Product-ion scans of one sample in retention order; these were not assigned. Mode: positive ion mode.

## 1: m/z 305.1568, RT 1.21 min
97.0275 (9), 116.0051 (9), 129.0268 (9), 130.0524 (35), 137.0935 (9), 139.9842 (10), 140.0089 (9), 157.0829 (9), 175.1349 (9), 177.0306 (18), 184.0309 (9), 184.0953 (9), 189.0370 (9), 203.1079 (9), 204.1531 (10), 207.0395 (10), 231.0407 (13), 235.0085 (12), 235.0691 (10), 241.1126 (11), 246.0412 (12), 246.1536 (10), 249.1385 (10), 253.1160 (16), 267.0462 (13), 276.0671 (13), 280.1263 (9), 305.1583 (100)

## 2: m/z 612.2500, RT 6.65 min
109.0245 (10), 110.1454 (7), 125.0209 (6), 127.0385 (6), 129.0836 (7), 134.0602 (7), 135.0622 (7), 135.9890 (6), 142.9792 (6), 172.0953 (14), 190.1075 (37), 191.1127 (13), 192.1138 (5), 322.1302 (5), 326.1255 (8), 338.3396 (7), 339.0539 (6), 358.1657 (5), 396.0483 (7), 436.1763 (7), 450.8685 (6), 475.0362 (5), 526.9078 (5), 581.3274 (6), 598.2881 (6), 602.2672 (6), 605.7451 (6), 612.2490 (100)

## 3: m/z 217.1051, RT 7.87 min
77.0616 (7), 116.9308 (6), 132.0466 (5), 134.9510 (6), 153.8321 (6), 176.9703 (5), 197.1670 (9), 199.9857 (7), 215.1206 (29), 215.2046 (6), 217.1049 (100)

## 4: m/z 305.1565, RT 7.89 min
72.0714 (6), 79.9145 (5), 125.0207 (7), 151.0040 (5), 174.1565 (5), 220.8826 (7), 226.0415 (6), 233.0280 (6), 245.9102 (6), 255.0860 (5), 257.0829 (6), 257.8654 (6), 258.1435 (7), 260.1143 (6), 265.9044 (6), 265.9791 (6), 271.8998 (5), 278.0992 (6), 281.9214 (8), 303.1079 (7), 305.1577 (100)

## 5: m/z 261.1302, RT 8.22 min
58.9690 (10), 128.1419 (11), 178.9188 (8), 180.0841 (11), 188.0630 (8), 202.8185 (7), 203.1389 (8), 205.9398 (8), 239.9199 (7), 243.9257 (10), 253.9393 (9), 259.1033 (7), 259.1467 (14), 259.1693 (10), 261.1281 (100)

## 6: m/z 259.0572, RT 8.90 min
78.0396 (24), 85.8993 (26), 119.9131 (30), 158.9642 (27), 167.0880 (33), 167.9277 (37), 181.1568 (23), 183.0342 (24), 210.9888 (25), 223.0916 (27), 227.1108 (34), 228.0385 (27), 237.0401 (25), 238.9807 (27), 252.8369 (25), 257.0316 (33), 259.0556 (100)

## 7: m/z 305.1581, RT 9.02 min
111.1188 (6), 145.1913 (6), 146.0319 (6), 150.9576 (7), 176.9970 (8), 186.9842 (6), 189.1568 (7), 193.0030 (9), 209.8747 (8), 210.9689 (6), 219.1822 (7), 221.9982 (10), 222.9676 (6), 238.0037 (8), 240.9698 (5), 245.0123 (6), 246.9602 (6), 254.0033 (6), 259.2129 (6), 261.0683 (6), 263.8930 (6), 266.0314 (7), 268.9837 (7), 280.8699 (7), 283.9806 (6), 284.0041 (6), 285.9676 (7), 305.1571 (100)

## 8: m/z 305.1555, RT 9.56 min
78.9956 (5), 122.1423 (5), 151.0041 (7), 181.9671 (6), 202.1506 (5), 227.8827 (6), 245.8968 (7), 246.8946 (5), 255.0290 (5), 255.8847 (5), 259.7869 (8), 263.9023 (8), 265.9084 (5), 266.9735 (5), 279.1316 (6), 279.9768 (5), 281.9126 (6), 298.8646 (7), 303.1464 (6), 303.2018 (7), 305.1566 (100)

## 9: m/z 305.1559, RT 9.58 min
57.0516 (6), 86.9133 (7), 100.9322 (8), 113.9692 (8), 132.9058 (6), 174.9640 (7), 195.0907 (7), 204.9561 (6), 213.0817 (7), 215.0239 (8), 218.0199 (6), 224.8792 (9), 227.8858 (7), 237.8687 (6), 245.8841 (7), 253.9875 (7), 261.9116 (7), 264.3006 (11), 280.7766 (6), 280.9835 (6), 281.9205 (6), 291.2137 (6), 293.1359 (10), 303.1394 (11), 305.1575 (100)

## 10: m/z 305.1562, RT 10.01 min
113.9308 (7), 139.0251 (6), 147.9308 (7), 149.9541 (7), 164.8701 (8), 170.9512 (6), 190.8714 (6), 213.0814 (6), 216.8692 (7), 245.8980 (7), 252.9036 (7), 259.9052 (8), 261.0070 (6), 263.9121 (6), 264.9575 (7), 265.2394 (7), 281.9180 (5), 288.9185 (6), 300.8977 (5), 305.1566 (100)

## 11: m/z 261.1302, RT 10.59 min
54.9118 (7), 74.0379 (6), 85.9363 (6), 129.9850 (6), 142.1164 (7), 144.0042 (5), 175.0692 (5), 178.0842 (6), 189.8636 (7), 190.8742 (5), 199.1704 (6), 210.9283 (6), 253.2393 (5), 261.1302 (100)

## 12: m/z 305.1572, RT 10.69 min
106.0526 (9), 139.0865 (5), 149.0395 (8), 154.0869 (6), 179.0021 (6), 189.0504 (8), 208.0166 (7), 209.1060 (6), 209.9011 (7), 216.8962 (7), 237.9489 (6), 245.8952 (6), 249.1926 (6), 260.0472 (5), 263.8961 (7), 265.0198 (5), 265.1754 (6), 281.9155 (6), 287.1663 (5), 305.1582 (100)

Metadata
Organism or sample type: Peltigera hymenina (lichen)
MS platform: maXis
Run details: method: UHPLC C18, Maxis Q-TOF, positive ESI; extract: 50:50 acetonitrile/water; material: lichen surface scrape
Project: Peltigera sp Lichen Average Surface Scrape
Accession: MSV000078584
